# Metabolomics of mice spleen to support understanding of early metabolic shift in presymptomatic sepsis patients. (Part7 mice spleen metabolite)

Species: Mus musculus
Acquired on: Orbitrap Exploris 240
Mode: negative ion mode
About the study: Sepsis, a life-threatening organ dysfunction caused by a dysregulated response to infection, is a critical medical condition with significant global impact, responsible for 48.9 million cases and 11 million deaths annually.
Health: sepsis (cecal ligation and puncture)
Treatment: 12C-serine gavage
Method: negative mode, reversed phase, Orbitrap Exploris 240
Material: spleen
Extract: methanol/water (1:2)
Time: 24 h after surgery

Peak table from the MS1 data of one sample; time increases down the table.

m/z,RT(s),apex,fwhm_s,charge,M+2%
322.083,74,1.2e5,2,-,-
369.121,74,1.1e5,3,-,-
235.942,74,1.1e5,5,-,-
228.799,74,1.0e5,3,-,-
346.011,74,9.9e4,3,-,-
253.050,74,9.6e4,3,-,-
319.984,74,8.1e4,3,-,-
219.046,74,8.0e4,5,-,-
94.981,74,6.9e4,3,-,-
306.969,75,1.7e5,3,-,-
275.054,75,3.4e5,3,-,-
283.105,75,1.7e5,4,-,-
239.077,75,1.3e5,3,-,-
336.979,75,1.1e5,3,-,-
427.127,75,1.1e5,3,-,-
288.132,75,1.1e5,3,-,-
277.051,75,1.0e5,3,-,-
245.007,75,7.7e4,2,-,-
353.070,75,7.5e4,3,-,-
385.147,75,6.4e4,4,-,-
120.013,76,4.3e5,3,-,-
397.116,76,3.0e5,3,-,-
119.035,76,2.9e5,9,-,-
194.103,76,2.6e5,3,-,-
101.024,76,2.0e5,6,-,-
300.076,76,1.4e5,3,-,-
396.120,76,8.5e4,3,-,-
415.157,76,8.4e4,3,-,-
260.941,76,7.7e4,3,-,-
185.057,76,6.8e4,3,-,-
308.099,77,4.6e5,3,1,-
230.126,77,3.7e5,3,-,-
244.877,77,2.0e5,3,-,-
287.148,77,1.4e5,3,-,-
88.040,77,1.1e5,3,-,-
159.078,77,9.1e4,3,-,-
159.842,77,7.5e4,3,-,-
113.989,77,7.2e4,19,-,-
256.050,77,7.1e4,3,-,-
272.063,77,6.2e4,4,-,-
209.909,77,5.9e4,3,-,-
267.944,77,3.3e5,3,-,-
102.949,77,2.6e5,9,-,-
155.874,77,1.8e5,5,-,-
246.874,77,1.5e5,3,-,-
157.845,77,1.2e5,3,-,-
157.872,77,1.1e5,5,-,-
297.955,77,1.0e5,3,-,-
341.895,77,9.5e4,3,-,-
277.973,77,8.5e4,4,-,-
164.836,78,3.2e5,4,-,-
333.932,78,2.1e5,3,1,67
197.808,78,1.9e5,3,-,-
272.054,78,1.6e5,3,-,-
195.811,78,1.5e5,3,-,-
329.948,78,1.4e5,3,-,-
207.837,78,1.1e5,4,-,-
174.088,78,1.1e5,3,-,-
257.819,78,1.1e5,10,-,-
205.840,78,1.0e5,4,-,-
269.942,78,1.0e5,3,-,-
255.822,78,1.0e5,9,-,-
183.848,78,9.4e4,3,-,-
293.013,78,9.3e4,3,-,-
331.946,78,9.1e4,3,-,-
199.805,78,8.8e4,3,-,-
339.898,78,8.4e4,3,-,-
214.996,78,8.4e4,3,-,-
164.039,78,7.8e4,3,-,-
234.055,78,7.3e4,3,-,-
239.115,78,6.9e4,3,-,-
350.071,78,6.6e4,3,-,-
185.845,78,6.1e4,4,-,-
236.078,78,6.0e4,3,-,-
202.084,79,3.5e5,3,-,-
275.908,79,3.2e5,5,-,-
237.934,79,2.1e5,3,-,-
207.045,79,1.7e5,3,-,-
293.971,79,1.1e5,3,-,-
247.963,79,8.8e4,5,-,-
212.024,79,8.2e4,3,-,-
306.083,79,5.3e4,3,-,-
257.072,79,3.9e5,3,-,-
149.046,79,1.2e5,4,-,-
195.045,79,6.7e4,3,-,-
426.173,79,5.5e4,3,-,-
396.163,80,3.9e5,3,-,-
366.152,80,2.9e5,3,-,-
220.083,80,2.6e5,3,1,-
266.088,80,2.0e5,3,1,-
347.995,80,1.1e5,3,-,-
437.189,80,8.6e4,2,-,-
380.924,80,5.2e4,4,-,-
311.884,81,4.3e5,3,-,-
110.985,81,2.7e5,3,-,-
299.937,81,1.9e5,3,-,-
347.861,81,1.5e5,3,-,-
269.927,81,1.5e5,3,-,-
345.864,81,1.3e5,3,-,-
263.961,81,1.2e5,3,-,-
271.924,81,1.1e5,3,-,-
301.934,81,1.0e5,4,-,-
344.948,81,1.0e5,4,-,-
377.049,81,9.9e4,3,-,-
384.003,81,8.0e4,3,-,-
274.919,81,7.8e4,3,-,-
365.005,81,7.7e4,3,-,-
283.939,81,7.5e4,5,-,-
279.066,81,7.1e4,3,-,-
313.881,81,7.1e4,3,-,-
361.010,81,6.7e4,3,-,-
384.073,81,6.6e4,3,-,-
284.947,81,6.6e4,3,-,-
340.964,81,6.6e4,3,-,-
254.986,81,5.8e4,3,-,-
382.921,81,5.5e4,4,-,-
152.996,81,5.2e4,3,-,-
262.105,82,3.7e5,3,1,17
110.976,82,1.5e5,3,-,-
274.152,82,2.8e5,3,-,-
215.905,82,2.6e5,3,-,-
288.132,82,2.4e5,3,-,-
217.902,82,1.8e5,3,-,-
179.928,82,1.7e5,3,-,-
189.957,82,1.0e5,3,-,-
114.031,82,6.4e4,3,-,-
181.925,82,5.8e4,3,-,-
198.936,83,4.6e5,58,-,-
348.859,83,1.5e5,10,-,-
270.121,83,1.3e5,3,-,-
126.881,83,1.2e5,4,-,-
157.872,83,1.0e5,4,-,-
180.974,83,9.6e4,6,-,-
256.955,83,6.5e4,6,-,-
172.868,83,5.5e4,5,-,-
313.953,84,4.0e5,3,-,-
215.160,84,3.6e5,3,-,-
315.950,84,2.8e5,3,-,-
152.120,84,1.7e5,3,-,-
323.982,84,1.7e5,3,-,-
105.019,84,1.3e5,3,-,-
334.011,84,1.2e5,3,-,-
170.871,84,8.7e4,4,-,-
170.833,84,7.2e4,10,-,-
128.878,84,6.7e4,6,-,-
229.874,84,6.7e4,7,-,-
136.910,84,6.5e4,5,-,-
278.984,84,6.3e4,3,-,-
206.103,84,1.6e5,3,-,-
339.838,84,1.3e5,5,1,32
146.082,84,1.0e5,3,-,-
187.861,84,7.5e4,4,-,-
215.067,85,2.5e5,3,-,-
269.927,85,9.3e4,3,-,-
314.993,85,6.0e4,3,-,-
225.897,86,4.3e5,7,-,-
135.902,86,3.3e5,7,-,-
215.869,86,2.6e5,7,-,-
125.873,86,2.6e5,10,-,-
217.866,86,1.8e5,7,-,-
343.995,86,1.8e5,5,1,-
127.870,86,1.7e5,7,-,-
227.895,86,1.6e5,6,-,-
100.934,86,1.6e5,3,-,-
304.870,86,1.5e5,10,1,-
131.046,86,1.4e5,4,-,-
259.023,86,1.2e5,5,-,-
321.966,86,1.1e5,3,-,-
197.902,86,1.1e5,10,-,-
137.899,86,1.0e5,10,-,-
225.055,86,1.0e5,3,-,-
263.961,86,1.0e5,3,-,-
173.926,86,5.8e4,3,-,-
243.062,86,1.1e5,3,-,-
285.990,86,5.7e4,3,-,-
389.168,87,3.8e5,3,1,-
207.045,87,1.3e5,3,-,-
168.030,87,9.5e4,3,-,-
88.040,88,3.6e5,3,-,-
351.105,88,3.1e5,3,-,-
115.088,88,1.8e5,2,-,-
333.094,88,1.8e5,2,-,-
408.051,88,1.4e5,2,-,-
285.940,88,1.2e5,4,-,-
276.114,88,1.1e5,3,-,-
247.113,88,8.9e4,3,-,-
257.995,88,6.6e4,4,-,-
302.993,88,5.6e4,3,-,-
128.035,88,5.2e4,4,-,-
274.105,88,4.7e5,3,-,-
160.062,88,4.0e5,3,-,-
283.079,88,3.8e5,4,1,-
220.083,88,3.5e5,3,-,-
260.089,88,2.6e5,3,-,-
328.037,88,2.4e5,3,-,-
119.035,88,2.2e5,3,-,-
259.986,88,1.9e5,3,-,-
373.058,88,1.8e5,3,-,-
266.088,88,1.6e5,3,-,-
304.000,88,1.6e5,4,1,-
324.094,88,1.4e5,2,-,-
417.917,88,1.2e5,3,1,-
388.057,88,1.1e5,3,-,-
259.003,88,9.1e4,3,-,-
323.023,88,8.4e4,10,-,-
101.024,88,8.0e4,4,-,-
267.994,88,7.6e4,3,-,-
248.974,88,7.5e4,3,-,-
249.957,88,6.5e4,3,-,-
245.007,88,5.9e4,5,-,-
142.051,88,5.7e4,3,-,-
283.943,89,1.9e5,5,-,-
87.009,89,1.3e5,4,-,-
293.971,89,1.3e5,4,-,-
308.099,89,1.2e5,3,-,-
344.948,90,1.6e5,3,-,-
308.971,90,1.1e5,3,-,-
346.944,90,1.1e5,3,-,-
565.049,90,1.0e5,4,1,-
354.976,90,9.2e4,3,-,-
365.005,90,8.6e4,3,-,-
239.930,90,7.7e4,4,-,-
319.000,90,7.1e4,3,-,-
162.839,90,3.6e5,3,-,-
160.842,90,3.4e5,3,-,-
273.911,90,2.3e5,3,-,-
155.874,90,2.0e5,5,-,-
237.934,90,1.7e5,3,-,-
157.872,90,1.4e5,4,-,-
164.836,90,1.2e5,3,-,-
126.881,90,9.7e4,3,-,-
256.955,90,7.7e4,3,-,-
170.871,90,7.6e4,3,-,-
187.120,90,7.4e4,3,-,-
170.833,90,7.0e4,3,-,-
183.848,90,6.6e4,4,-,-
185.845,90,5.5e4,5,-,-
336.859,90,5.4e4,3,-,-
128.878,90,5.2e4,3,-,-
127.870,91,4.6e5,2,-,-
207.837,91,3.2e5,2,-,-
227.894,91,3.2e5,4,-,-
205.840,91,3.0e5,3,-,-
197.902,91,2.6e5,4,-,-
197.808,91,1.3e5,3,-,-
163.847,91,1.3e5,2,-,-
195.811,91,1.2e5,3,-,-
221.843,91,1.1e5,3,-,-
161.850,91,1.1e5,3,-,-
209.834,91,1.1e5,3,-,-
257.819,91,9.9e4,3,-,-
219.863,91,9.1e4,3,-,-
199.899,91,9.0e4,2,-,-
179.936,91,8.7e4,5,-,-
134.988,91,8.4e4,4,-,-
123.902,91,8.2e4,3,-,-
257.914,91,6.9e4,3,-,-
129.867,91,6.2e4,3,-,-
153.913,91,6.2e4,3,-,-
236.929,91,5.8e4,5,-,-
199.805,91,5.7e4,3,-,-
307.984,92,1.1e5,3,-,-
100.934,92,2.9e5,4,-,-
116.929,92,2.8e5,49,-,-
129.936,92,2.0e5,4,-,-
222.098,92,1.5e5,3,-,-
258.075,92,1.5e5,3,-,-
89.024,93,4.5e5,5,-,-
128.035,93,4.3e5,3,-,-
260.089,93,4.3e5,3,-,-
246.110,93,4.0e5,3,-,-
145.062,93,3.3e5,3,-,-
175.025,93,3.0e5,3,-,-
232.931,93,2.8e5,3,-,-
279.036,93,2.5e5,4,-,-
130.062,93,2.4e5,2,-,-
192.034,93,2.2e5,2,-,-
205.035,93,1.5e5,2,-,-
160.062,93,1.4e5,2,-,-
250.003,93,1.4e5,3,-,-
242.151,93,1.3e5,2,-,-
146.046,93,1.3e5,3,-,-
157.931,93,1.2e5,3,-,-
229.937,93,1.2e5,3,-,-
145.014,93,1.1e5,3,-,-
185.947,93,1.0e5,3,-,-
175.072,93,9.9e4,2,-,-
143.952,93,9.4e4,3,-,-
154.947,93,7.4e4,59,-,-
201.071,93,7.2e4,4,-,-
141.936,93,6.5e4,3,-,-
189.940,93,5.9e4,4,-,-
479.001,93,5.5e4,3,-,-
118.051,93,5.5e4,2,-,-
85.030,94,4.0e5,3,-,-
383.047,94,2.9e5,3,-,-
102.949,94,2.9e5,10,-,-
219.015,94,2.5e5,3,-,-
331.948,94,2.3e5,3,1,-
445.158,94,2.3e5,2,-,-
236.005,94,2.0e5,5,-,-
355.009,94,1.8e5,5,-,-
103.004,94,1.6e5,3,-,-
237.025,94,1.6e5,3,-,-
83.014,94,1.3e5,3,-,-
162.983,94,1.3e5,8,-,-
229.048,94,1.2e5,3,-,-
290.945,94,9.4e4,3,-,-
102.934,94,7.5e4,67,-,-
101.024,94,7.3e4,4,-,-
295.031,94,7.0e4,3,-,-
313.938,94,6.2e4,3,-,-
147.030,94,5.6e4,3,-,-
435.958,94,1.8e5,4,-,-
289.937,94,1.4e5,17,-,-
272.934,94,9.9e4,3,-,-
353.055,94,7.7e4,3,-,-
471.935,95,1.1e5,5,-,-
306.989,95,1.0e5,3,-,-
335.942,95,8.4e4,16,-,-
106.981,95,8.2e4,3,-,-
167.017,95,7.2e4,3,-,-
124.007,95,6.7e4,3,-,-
473.932,95,5.2e4,4,-,-
115.004,96,2.4e5,3,-,-
79.958,96,5.9e4,3,-,-
353.858,96,5.3e4,3,-,-
125.018,96,1.3e5,3,-,-
221.902,96,6.4e4,3,-,-
351.861,96,5.5e4,8,-,-
329.008,97,9.5e4,3,-,-
328.000,97,5.2e4,3,-,-
89.024,98,3.1e5,21,-,-
317.882,99,2.9e5,10,-,-
279.908,99,1.6e5,13,-,-
255.822,99,8.2e4,11,-,-
127.870,100,4.6e5,4,-,-
325.913,100,1.5e5,12,-,-
533.222,100,1.2e5,4,1,-
329.901,100,5.4e4,9,-,-
317.937,101,1.1e5,3,-,-
197.808,101,1.0e5,11,-,-
123.902,101,9.9e4,6,-,-
319.934,101,7.9e4,3,-,-
249.055,101,7.4e4,6,-,-
281.960,101,5.8e4,3,-,-
257.819,101,8.8e4,11,-,-
146.046,103,1.8e5,4,-,-
270.911,103,1.6e5,4,-,-
280.940,103,1.2e5,4,-,-
272.908,103,9.6e4,4,-,-
290.968,103,6.8e4,4,-,-
234.934,103,5.3e4,4,-,-
207.837,104,4.0e5,10,-,-
205.840,104,3.7e5,10,-,-
197.902,104,3.7e5,10,-,-
102.949,104,3.0e5,6,-,-
100.934,104,2.1e5,7,-,-
163.847,104,1.8e5,9,-,-
129.936,104,1.7e5,7,-,-
161.850,104,1.6e5,9,-,-
199.899,104,1.6e5,10,-,-
187.874,104,1.4e5,9,-,-
219.863,104,1.3e5,9,-,-
209.834,104,1.3e5,9,-,-
153.913,104,1.1e5,11,-,-
129.867,104,1.0e5,11,-,-
133.907,104,9.5e4,9,-,-
223.902,104,9.2e4,10,-,-
189.870,104,8.9e4,9,-,-
238.875,104,8.1e4,9,-,-
213.873,104,7.7e4,9,-,-
293.885,104,7.5e4,8,-,-
275.919,104,6.9e4,9,-,-
148.879,104,6.4e4,10,-,-
123.878,104,6.1e4,10,-,-
265.890,104,6.1e4,8,-,-
303.913,104,5.7e4,10,-,-
165.844,104,5.7e4,10,-,-
511.793,105,1.1e5,9,1,-
465.787,105,8.7e4,11,-,-
338.859,105,5.4e4,12,-,-
201.136,106,4.5e5,3,1,-
134.865,106,4.2e5,8,-,-
155.874,106,2.4e5,7,-,-
229.874,106,2.1e5,11,-,-
163.941,106,1.6e5,11,-,-
157.872,106,1.5e5,7,-,-
136.863,106,1.5e5,7,-,-
136.910,106,1.4e5,21,-,-
336.859,106,1.3e5,12,-,-
170.871,106,1.2e5,21,-,-
134.988,106,1.2e5,13,-,-
307.856,106,1.0e5,12,-,-
128.878,106,9.6e4,21,-,-
231.871,106,7.1e4,11,-,-
257.914,106,6.5e4,12,-,-
180.900,106,1.3e5,10,-,-
185.093,106,1.2e5,3,-,-
344.866,106,6.9e4,8,1,-
